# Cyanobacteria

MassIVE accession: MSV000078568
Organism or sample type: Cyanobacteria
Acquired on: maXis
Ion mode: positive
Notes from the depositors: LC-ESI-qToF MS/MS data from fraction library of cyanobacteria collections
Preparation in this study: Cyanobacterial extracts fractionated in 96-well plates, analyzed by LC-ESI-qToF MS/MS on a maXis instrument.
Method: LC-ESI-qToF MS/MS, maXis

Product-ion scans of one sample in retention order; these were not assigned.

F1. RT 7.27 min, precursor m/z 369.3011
159.1176	772
169.0259	727
245.2395	772
252.9700	802
259.0972	757
270.3168	727
286.3141	878
317.1691	909
367.2357	924
367.2792	999

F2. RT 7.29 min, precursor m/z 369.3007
142.0832	47
148.1342	51
163.1497	49
249.1353	47
264.8894	42
316.2198	44
350.2694	89
351.2697	41
367.2830	63
369.2977	999

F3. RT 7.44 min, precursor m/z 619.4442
133.0995	90
286.3024	94
339.2471	94
418.8806	90
424.9022	155
530.8286	96
593.6412	114
617.4200	107
617.4971	98
619.4391	999

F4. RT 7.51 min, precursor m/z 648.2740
258.1049	50
351.2733	52
367.1356	60
472.1871	62
517.3195	50
645.2646	58
645.4529	55
645.7595	107
646.2613	62
648.2673	999

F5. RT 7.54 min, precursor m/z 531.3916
225.2163	796
324.8930	999
383.8599	874
406.1437	796
418.8197	812
473.7994	827
482.8096	843
484.1531	827
489.7441	796
528.8956	812

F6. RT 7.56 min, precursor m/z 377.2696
158.9920	88
259.1356	70
269.2263	78
282.7640	81
310.8525	74
314.7068	83
331.1217	75
375.1401	72
375.1905	69
377.2655	999

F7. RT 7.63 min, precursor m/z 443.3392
175.0220	94
245.1806	85
299.2051	73
328.0256	78
345.9524	82
354.7028	113
380.9957	88
384.7304	88
441.2919	135
443.3356	999

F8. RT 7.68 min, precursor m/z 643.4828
158.9644	29
167.1061	31
296.2379	31
360.8877	30
370.8886	25
551.5242	31
588.7682	26
626.4468	32
641.2283	27
643.4747	999

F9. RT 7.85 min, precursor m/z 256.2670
100.0762	807
115.0746	789
116.0953	841
169.9796	999
185.1300	771
186.8971	947
195.1380	789
219.2205	824
228.0934	876
239.2027	771

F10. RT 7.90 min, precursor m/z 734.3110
278.0922	119
299.1081	112
385.1615	77
395.1637	89
405.2215	77
596.2454	101
731.2967	101
731.7994	173
732.2009	72
734.3058	999

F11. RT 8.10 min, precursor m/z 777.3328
210.0619	123
239.1808	113
474.8179	125
592.2553	115
625.2368	132
639.2642	156
690.3004	109
701.8040	109
774.8277	160
777.3243	999

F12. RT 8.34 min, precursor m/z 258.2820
96.9451	86
122.1069	74
123.1119	71
151.1458	83
180.9881	106
197.9166	89
217.1769	79
256.1102	76
256.2601	155
258.2793	999

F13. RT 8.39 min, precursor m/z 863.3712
85.0839	465
226.9481	534
307.2203	508
367.1327	775
385.1433	645
408.1350	491
567.2369	715
860.3561	999
861.3621	465
861.8472	525

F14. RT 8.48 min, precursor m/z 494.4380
226.9473	154
266.0306	36
288.9225	61
302.1276	35
373.7383	39
412.1579	39
486.3273	40
491.8027	43
492.8670	38
494.4330	999

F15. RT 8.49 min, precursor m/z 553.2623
226.9638	73
243.0562	88
262.2560	300
419.1801	121
422.7428	88
518.8233	78
532.5024	174
533.5121	258
550.8837	93
553.2560	999

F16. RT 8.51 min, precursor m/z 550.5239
133.0640	245
182.1951	245
250.2469	308
262.2570	999
263.1139	223
280.2629	337
419.1933	219
532.5057	982
533.5129	400
534.5110	329

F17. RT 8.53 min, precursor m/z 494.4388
109.0992	45
212.2022	41
288.9210	159
299.1981	40
448.6516	39
482.8580	43
491.2659	39
491.3694	41
492.4158	65
494.4329	999

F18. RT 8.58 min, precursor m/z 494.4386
226.9493	594
288.9215	620
316.0850	297
415.2547	360
418.8640	367
430.9171	322
433.3540	316
492.4144	999
492.4577	512
492.5522	405

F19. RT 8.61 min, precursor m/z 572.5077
155.1059	999
162.9080	764
226.9575	779
278.2436	749
414.9666	955
415.3154	735
431.9090	676
521.8102	691
569.2180	794
570.2190	779

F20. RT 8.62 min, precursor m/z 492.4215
109.1011	327
189.0250	287
226.9489	307
283.1754	340
288.9179	999
321.1473	313
388.2352	333
424.8999	431
451.2174	353
489.2977	346

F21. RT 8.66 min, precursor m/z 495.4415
181.0899	241
226.9507	460
268.2590	188
294.9372	202
406.7092	184
425.3454	215
445.2638	250
493.4635	193
493.5390	210
495.4369	999

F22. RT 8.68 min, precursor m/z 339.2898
114.0943	62
240.0895	62
257.1112	66
272.8848	70
290.6833	63
292.9070	62
302.7332	79
337.2300	80
337.3296	68
339.2867	999

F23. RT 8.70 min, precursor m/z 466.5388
171.1384	55
263.9342	74
284.8389	66
310.1610	80
381.1111	65
426.3100	57
449.8316	62
464.2598	63
464.3670	57
466.5336	999

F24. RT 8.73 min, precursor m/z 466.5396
155.0984	53
202.9262	60
259.0424	53
264.2675	77
282.2819	57
291.1279	50
330.9076	57
392.6516	61
404.8166	59
466.5332	999

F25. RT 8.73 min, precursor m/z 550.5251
250.2548	117
262.2510	687
263.2543	324
280.2603	102
511.3068	94
514.4958	255
532.5053	999
533.5092	380
535.5244	83
548.4950	236

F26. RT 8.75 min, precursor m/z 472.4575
121.1013	696
135.1163	459
136.1211	383
167.1369	459
205.1939	432
437.4123	778
455.4223	999
456.4311	464
457.4327	421
470.4379	578

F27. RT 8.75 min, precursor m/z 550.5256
262.2512	999
263.2585	172
280.2638	215
502.5082	100
514.4955	104
515.5081	155
532.5057	942
533.5145	285
534.5114	150
548.4969	187

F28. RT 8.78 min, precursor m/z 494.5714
220.9421	67
226.9538	91
240.2748	65
242.2825	83
281.9847	63
288.9207	93
301.1772	71
304.1237	69
363.7214	65
494.5648	999

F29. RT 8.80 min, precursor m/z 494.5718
99.0809	864
151.0699	762
210.1137	694
226.9534	949
242.3027	999
288.0122	728
288.9227	982
289.9441	728
329.2408	711
391.2648	864

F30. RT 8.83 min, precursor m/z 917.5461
205.0866	697
305.1550	697
399.1660	736
538.2522	999
554.2283	683
600.5905	828
677.9855	776
789.9808	841
790.0474	973
917.5458	710

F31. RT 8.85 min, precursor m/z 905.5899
567.2584	112
568.2585	78
626.2730	225
627.2783	308
628.2870	230
629.2786	56
634.8716	62
842.3653	58
903.5492	117
905.5771	999

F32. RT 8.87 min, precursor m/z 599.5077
187.1501	72
205.1154	60
233.0886	64
301.2103	85
472.8987	74
484.3633	66
508.3459	52
596.5546	53
597.4815	112
599.4995	999

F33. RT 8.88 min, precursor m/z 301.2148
139.1096	92
159.1225	89
240.2366	111
258.2201	89
258.2495	195
259.2498	114
261.2166	99
282.0281	98
291.7501	104
301.2108	999

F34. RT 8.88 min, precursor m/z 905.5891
567.2628	292
568.2637	110
595.2563	71
596.2488	58
626.2737	343
627.2789	719
628.2809	273
629.2834	84
634.4225	62
905.5800	999

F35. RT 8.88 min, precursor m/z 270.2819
155.1061	66
158.9569	55
206.1600	69
228.0237	57
233.8458	61
244.8718	66
251.1909	77
268.1744	69
270.2788	999

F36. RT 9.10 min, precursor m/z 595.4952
163.0808	256
165.1333	261
301.2225	256
314.1841	279
335.2592	418
398.3275	407
481.4848	267
494.5694	261
581.4163	279
595.4949	999

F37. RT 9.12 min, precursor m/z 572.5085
95.0942	999
146.0942	895
149.1362	775
163.1495	686
171.1073	775
173.1335	611
277.1724	671
301.2564	626
315.2965	745
569.2955	671

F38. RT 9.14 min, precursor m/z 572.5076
135.1198	895
174.0830	520
226.9494	999
265.2490	520
355.3361	520
437.1907	863
477.8542	604
481.4821	687
565.9813	562
569.8575	645

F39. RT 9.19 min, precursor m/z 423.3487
217.1594	49
274.2083	62
288.9254	88
311.0174	57
313.2130	58
349.7754	48
387.0797	49
392.2894	49
392.3406	55
423.3435	999

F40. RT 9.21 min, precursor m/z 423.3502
211.0148	47
288.9182	53
293.7216	55
295.1731	64
354.9008	56
387.3458	52
407.2592	56
421.2546	48
421.3325	49
423.3445	999

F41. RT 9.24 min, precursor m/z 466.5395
206.1625	19
214.2519	18
242.2901	19
301.1594	22
353.7202	18
371.3250	18
418.2773	25
423.3235	21
426.8073	19
466.5342	999

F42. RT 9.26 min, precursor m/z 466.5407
107.0794	629
174.0354	592
240.2725	715
242.2865	999
287.1176	629
289.1852	604
341.2623	629
397.1485	789
446.3896	629
451.2808	690

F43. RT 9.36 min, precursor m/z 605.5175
121.0995	76
217.2062	81
229.1670	79
398.8945	75
493.4593	110
549.3432	107
602.4719	190
603.4157	175
603.4935	93
605.5108	999

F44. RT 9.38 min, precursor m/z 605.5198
163.0835	403
190.1680	362
217.0303	387
345.0714	395
465.3203	379
474.7702	411
527.8249	371
602.5068	540
603.4047	838
603.4977	999

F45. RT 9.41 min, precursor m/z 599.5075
223.0321	37
223.0707	44
226.9508	58
261.1449	39
263.1296	39
389.6917	38
566.7245	38
581.2582	42
597.4902	67
599.5006	999

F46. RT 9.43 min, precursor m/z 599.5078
146.1145	42
158.9702	40
221.1220	38
308.0827	36
362.9207	53
389.2086	41
397.3035	36
566.8939	69
597.4816	87
599.5027	999

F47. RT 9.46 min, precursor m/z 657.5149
368.3979	81
505.7828	81
521.4686	94
524.8383	81
592.5269	189
593.5289	164
597.4763	80
625.6157	74
655.4782	87
657.5059	999

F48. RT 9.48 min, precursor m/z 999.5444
267.1944	103
325.1838	97
430.9121	128
577.4551	103
661.2076	193
662.2188	112
720.2217	163
721.2363	264
722.2363	234
999.5350	999

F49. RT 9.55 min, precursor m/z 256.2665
98.9779	86
138.9265	78
143.0883	71
187.9758	55
220.1788	66
230.0748	55
233.9065	87
238.2458	54
241.1485	81
256.2629	999

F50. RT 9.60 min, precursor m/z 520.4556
106.9560	228
158.9655	243
164.9187	228
278.2937	238
351.7808	269
377.1782	274
489.3168	289
517.4592	999
518.3176	451
518.4576	725

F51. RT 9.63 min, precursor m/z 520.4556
171.0917	111
201.0763	106
264.2805	166
270.3069	149
477.4364	104
489.4750	115
498.4235	104
517.4580	176
518.4628	313
520.4483	999

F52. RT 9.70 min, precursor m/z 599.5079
226.9525	66
362.9291	95
398.2643	64
402.7950	64
458.8471	61
504.4760	61
529.8019	76
563.3704	62
597.4818	125
599.4999	999

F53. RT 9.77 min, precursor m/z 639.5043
121.0973	897
141.9597	897
224.1361	978
269.0712	897
556.8510	876
584.7902	856
602.5043	897
634.7477	876
636.8957	815
637.4705	999

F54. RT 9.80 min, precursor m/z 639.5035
154.0864	756
179.1000	567
209.0792	580
452.3513	567
468.7954	810
511.4600	608
562.5059	648
569.3745	999
615.3472	594
637.5237	635

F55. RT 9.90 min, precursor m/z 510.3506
242.2875	105
256.2698	109
257.2999	115
393.0152	109
433.2676	105
489.4536	107
489.6913	134
508.4513	113
508.5817	999
510.3460	474

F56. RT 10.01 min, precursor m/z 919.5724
90.9748	617
137.0982	641
173.0945	580
226.9508	999
403.2450	653
446.1213	641
582.8674	580
591.2718	863
618.7941	690
657.9682	666

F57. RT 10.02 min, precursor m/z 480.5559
158.9645	36
177.1744	42
189.1103	38
228.2634	39
315.7141	40
421.3328	36
439.1342	46
441.1366	46
448.4450	42
480.5508	999

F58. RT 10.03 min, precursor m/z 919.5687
226.9508	947
242.9256	636
248.9156	636
372.9117	675
375.2097	766
625.3419	688
677.9789	908
901.5485	623
916.7291	688
917.6395	999

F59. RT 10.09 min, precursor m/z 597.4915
158.9593	132
226.9476	145
259.9307	118
311.2560	132
362.9305	151
411.2656	112
562.3505	126
595.4321	232
595.4796	285
597.4835	999

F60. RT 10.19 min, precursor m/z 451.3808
123.1119	481
174.9506	543
197.1250	493
239.0392	691
242.2842	617
259.0202	493
300.1176	580
302.1450	530
323.2411	666
413.2666	999

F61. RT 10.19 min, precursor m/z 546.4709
165.1590	83
193.0138	102
262.2521	186
305.1342	220
417.3219	78
466.2824	93
509.9715	80
510.8708	88
544.4484	245
546.4645	999

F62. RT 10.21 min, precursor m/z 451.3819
173.0393	594
211.0496	999
226.9519	956
228.9562	782
264.2612	579
318.8690	695
319.0254	623
375.3288	594
383.1035	637
390.2067	579

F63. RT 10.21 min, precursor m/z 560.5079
218.9168	483
226.9459	515
229.1586	578
276.2720	462
280.2527	462
317.1866	473
532.5864	526
540.3679	494
546.5244	999
558.3317	515

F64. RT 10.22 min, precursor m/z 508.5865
109.0991	677
146.1183	796
221.1161	660
252.2328	864
254.2504	847
270.3134	677
306.8614	864
372.1621	728
485.8053	711
506.3105	999

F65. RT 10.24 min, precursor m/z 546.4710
193.0119	26
211.0928	19
242.9320	20
262.2589	21
305.1410	30
323.1669	35
503.4179	19
525.4631	19
544.4468	150
546.4644	999

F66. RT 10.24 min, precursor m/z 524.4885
95.0865	78
145.0975	59
149.1313	80
175.1453	64
270.3138	63
306.9010	61
482.4711	181
483.4714	66
522.5957	999
524.4822	422

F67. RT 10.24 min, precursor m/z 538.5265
236.2379	804
252.2701	153
264.2664	999
265.2728	204
282.2856	237
502.4980	178
520.5055	796
521.5091	658
522.5134	224
536.6150	382

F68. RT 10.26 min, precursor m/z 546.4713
158.9618	21
245.0710	12
262.2607	13
305.1361	20
325.1080	15
338.1738	12
532.5448	14
539.3503	12
544.4479	63
546.4638	999

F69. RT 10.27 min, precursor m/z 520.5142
131.0928	555
149.1295	403
187.1507	431
236.2372	605
271.3155	339
386.3445	417
481.3059	367
482.4690	999
518.6329	325
520.5068	417

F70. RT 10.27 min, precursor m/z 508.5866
158.9652	905
243.2858	924
256.2950	886
270.3166	980
285.3097	905
297.1013	848
427.3960	999
439.1447	924
443.8998	980
492.5426	943

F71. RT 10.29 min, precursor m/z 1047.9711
163.1461	92
189.1640	83
482.4660	115
520.4536	70
522.5995	308
523.5971	116
524.4803	999
524.6054	90
525.4867	469
526.4841	74

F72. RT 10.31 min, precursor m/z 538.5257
236.2362	744
252.2665	163
264.2693	767
265.2698	266
282.2793	191
502.4985	119
520.5082	999
521.5095	523
522.5145	121
536.6111	170

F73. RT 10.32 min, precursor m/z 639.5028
118.1232	179
118.8542	98
165.1668	133
230.9303	92
292.2979	105
569.3923	100
572.5027	146
636.4850	150
637.5283	260
639.4963	999

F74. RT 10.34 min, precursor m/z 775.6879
137.1426	61
249.2548	64
264.2633	68
349.2436	82
465.2950	64
607.5294	75
772.6292	76
773.5982	113
773.6487	80
775.6775	999

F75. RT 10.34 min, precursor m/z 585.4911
224.1216	85
226.9492	155
233.2316	117
239.2334	109
311.9450	87
415.2311	87
554.3796	127
582.4449	111
583.4684	133
585.4864	999

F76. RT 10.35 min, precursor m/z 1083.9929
546.4628	735
547.4646	300
548.4666	149
559.5240	160
560.4996	999
561.5030	507
562.4871	111
1080.6376	90
1080.6946	108
1081.7145	160

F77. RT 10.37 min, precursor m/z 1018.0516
158.9604	61
492.5479	79
494.5632	999
495.3018	80
495.4365	116
495.5677	400
496.5689	110
520.4988	75
546.4691	63
547.4685	58

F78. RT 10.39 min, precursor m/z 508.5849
146.0414	113
158.9643	83
164.1145	93
255.0221	81
256.3014	84
374.8868	88
430.3845	76
439.3827	95
506.5696	107
508.5812	999

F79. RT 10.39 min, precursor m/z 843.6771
126.0933	82
226.9536	152
264.2669	119
607.5226	120
642.5327	117
775.6748	999
776.6773	342
777.6804	157
841.6500	103
843.6794	219

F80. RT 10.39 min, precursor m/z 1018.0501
226.9478	69
492.5422	68
494.5633	999
495.2964	104
495.5244	56
495.5629	238
524.4814	64
531.3193	55
546.4578	94
967.6223	57

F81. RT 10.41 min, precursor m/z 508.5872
151.1506	999
210.1223	861
226.9461	692
257.3218	937
284.3305	784
306.1677	815
367.2748	799
425.7597	769
493.4811	922
506.5686	830

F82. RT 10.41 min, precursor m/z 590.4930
184.8940	354
289.1752	385
320.8549	472
359.1841	362
446.3939	393
456.8461	558
488.2602	385
522.8292	346
587.5211	999
588.4974	409

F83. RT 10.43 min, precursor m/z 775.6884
235.1351	6
251.1248	6
362.9245	6
524.5238	6
563.5067	6
607.5269	73
608.5293	25
773.2934	6
773.6718	8
775.6773	999

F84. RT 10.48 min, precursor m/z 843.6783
264.2625	63
607.5277	83
608.5318	59
703.8724	54
775.6755	999
776.6813	431
777.6857	118
841.6599	108
843.6657	144
843.6767	62

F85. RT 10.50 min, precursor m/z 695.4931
141.0532	27
163.0336	30
226.9495	34
235.0905	75
236.0977	25
391.2503	20
467.2702	34
468.2786	19
693.5430	401
695.4859	999

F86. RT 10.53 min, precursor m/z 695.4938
141.0523	22
226.9500	27
235.0952	102
391.2459	48
468.2877	19
560.5022	25
563.5322	20
680.6016	19
693.5429	375
695.4866	999

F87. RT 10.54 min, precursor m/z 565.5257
226.9544	711
262.2529	475
290.2849	619
294.9381	276
362.9273	538
430.9163	383
486.4706	299
546.5243	999
547.5356	236
562.5110	287

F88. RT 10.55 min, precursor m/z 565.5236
158.9609	173
226.9544	201
262.2539	120
264.2747	123
294.9382	142
362.9321	141
546.5203	314
547.5234	125
562.5117	209
565.5154	999

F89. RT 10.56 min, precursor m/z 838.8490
226.9509	999
278.1646	116
294.9445	100
313.2859	112
377.2985	102
504.2355	122
565.5221	164
634.8740	185
702.8500	142
775.6692	146

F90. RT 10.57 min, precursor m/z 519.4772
225.2225	180
270.3100	184
382.3176	249
397.2249	189
481.2719	193
482.4778	180
515.3620	189
517.4018	249
517.4587	738
519.4744	999

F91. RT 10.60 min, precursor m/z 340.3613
111.1207	26
163.9717	29
195.1710	30
261.1868	30
271.3254	27
309.2402	39
313.2290	29
320.7376	27
338.3396	164
340.3568	999

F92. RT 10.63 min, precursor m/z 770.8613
158.9651	339
226.9495	999
362.9270	151
430.9113	293
431.9135	155
498.9006	423
607.5101	122
634.8720	270
768.5214	120
768.5965	124

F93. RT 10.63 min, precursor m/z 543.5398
111.1186	422
270.2798	480
457.4757	582
458.4677	388
475.4869	359
476.4879	470
493.4943	999
494.5032	344
522.5190	441
540.5307	335

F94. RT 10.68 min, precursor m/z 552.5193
262.2478	292
297.2561	198
312.2825	202
340.3628	184
340.6790	180
465.2820	195
532.5042	563
534.5238	335
549.3501	202
550.6240	999

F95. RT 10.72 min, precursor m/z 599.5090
158.9625	372
226.9510	999
294.9382	176
305.3252	222
362.9249	292
582.2750	186
596.4792	199
597.3021	262
597.4261	173
597.4819	790

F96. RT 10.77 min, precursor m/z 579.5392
284.8630	66
349.7830	67
368.1036	67
397.7087	72
499.4828	124
500.4935	64
576.3867	71
577.4489	103
577.5173	76
579.5335	999

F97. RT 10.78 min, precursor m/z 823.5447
226.9506	137
748.7523	121
777.5432	133
779.5477	180
805.5294	274
806.5344	164
819.5728	147
821.5320	165
821.5967	232
823.5376	999

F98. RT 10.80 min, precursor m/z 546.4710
130.1621	58
286.9801	54
419.2112	61
457.4771	63
475.4888	80
494.4997	61
502.4270	57
503.3956	56
544.4479	116
546.4648	999

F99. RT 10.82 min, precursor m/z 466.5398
118.1263	30
129.9895	40
158.9820	43
203.0286	31
226.9512	57
260.8719	30
341.2114	33
399.2184	31
402.7375	29
466.5352	999

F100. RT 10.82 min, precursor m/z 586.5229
201.1668	67
226.9491	146
285.2932	100
378.1762	66
552.8105	69
566.5432	140
567.5510	74
584.4548	102
584.5587	276
586.5148	999

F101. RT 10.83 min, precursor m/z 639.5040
119.0887	114
158.9687	118
217.0829	86
301.0150	82
312.2929	99
383.2908	84
397.2920	160
411.2981	88
637.5361	191
639.4951	999

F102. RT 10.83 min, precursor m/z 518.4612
112.0437	612
177.1611	624
226.9534	999
279.8365	587
359.3393	600
378.3814	637
515.4470	849
516.3605	737
516.4771	637
516.5071	874

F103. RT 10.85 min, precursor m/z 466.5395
162.9388	67
224.2348	66
226.9476	62
332.9207	90
371.1151	67
430.9962	64
443.1501	72
464.2480	85
464.4996	71
466.5344	999

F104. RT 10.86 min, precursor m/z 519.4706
127.1506	277
131.1016	277
257.1500	209
366.3721	225
516.4534	392
516.5223	649
517.3789	549
517.4285	408
517.4619	999
517.5305	324

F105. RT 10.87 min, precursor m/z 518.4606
194.0555	98
226.9539	109
227.9582	109
264.2880	94
451.2954	98
453.1154	122
503.3206	102
515.4067	96
516.5153	209
518.4536	999

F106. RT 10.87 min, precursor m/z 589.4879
184.8932	98
354.9020	98
572.5530	97
586.5131	316
587.3730	106
587.4117	217
587.4408	108
587.4736	197
587.5157	277
589.4800	999

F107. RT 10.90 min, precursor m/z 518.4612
200.9498	55
225.1091	58
264.2714	51
425.7856	72
503.1993	54
515.3569	54
516.3607	93
516.4454	146
516.4753	87
518.4550	999

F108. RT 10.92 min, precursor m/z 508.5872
226.9522	61
254.2492	70
306.8942	49
320.1750	40
441.3015	80
442.2992	72
505.4305	46
506.4272	90
506.5490	54
508.5808	999

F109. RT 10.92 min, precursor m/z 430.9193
92.9829	90
144.9780	83
151.1411	96
158.9609	171
184.8863	163
196.9744	90
226.9511	999
227.9578	85
313.2682	102
429.3083	161

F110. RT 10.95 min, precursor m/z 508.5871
178.9856	50
187.1473	50
255.2543	50
306.8934	55
318.7874	47
371.1723	62
378.2303	47
441.2989	136
490.5371	51
508.5823	999

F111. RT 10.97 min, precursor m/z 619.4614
158.9638	81
391.2453	111
549.4901	117
551.4965	444
552.5017	117
615.4893	118
616.4953	332
617.4203	159
617.4984	195
619.4534	999

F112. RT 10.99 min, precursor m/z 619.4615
518.4478	30
551.4985	331
552.5027	117
553.5012	65
615.4918	64
616.4980	121
616.5547	28
617.4200	55
617.5005	93
619.4534	999

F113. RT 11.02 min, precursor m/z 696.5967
153.0898	106
259.1833	119
264.1769	125
291.2774	127
362.9319	184
494.5674	102
633.5098	102
693.5404	133
694.5554	203
696.5875	999

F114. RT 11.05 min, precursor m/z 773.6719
158.9650	395
226.9513	999
362.9229	265
430.9061	350
523.6122	280
561.5214	470
566.8818	585
603.5335	462
769.4951	298
770.4888	429

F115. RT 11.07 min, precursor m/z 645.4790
165.1205	49
391.2476	85
574.5139	71
578.5031	46
605.4578	116
632.5832	46
643.4433	50
643.5108	47
643.9620	52
645.4708	999

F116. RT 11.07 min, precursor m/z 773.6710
158.9641	178
226.9509	286
413.2183	119
430.9104	170
465.2597	103
489.2545	101
498.8926	168
561.5157	139
641.4316	126
773.6605	999

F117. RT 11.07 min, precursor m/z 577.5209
109.0990	243
226.9487	279
267.1418	249
310.3014	259
545.4732	264
546.6498	254
558.5130	304
574.5121	999
575.4203	462
575.5134	715

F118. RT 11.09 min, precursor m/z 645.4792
141.0587	19
226.9529	48
306.8893	26
414.2265	19
417.2637	19
574.5111	28
585.4763	22
606.4566	23
643.5168	37
645.4696	999
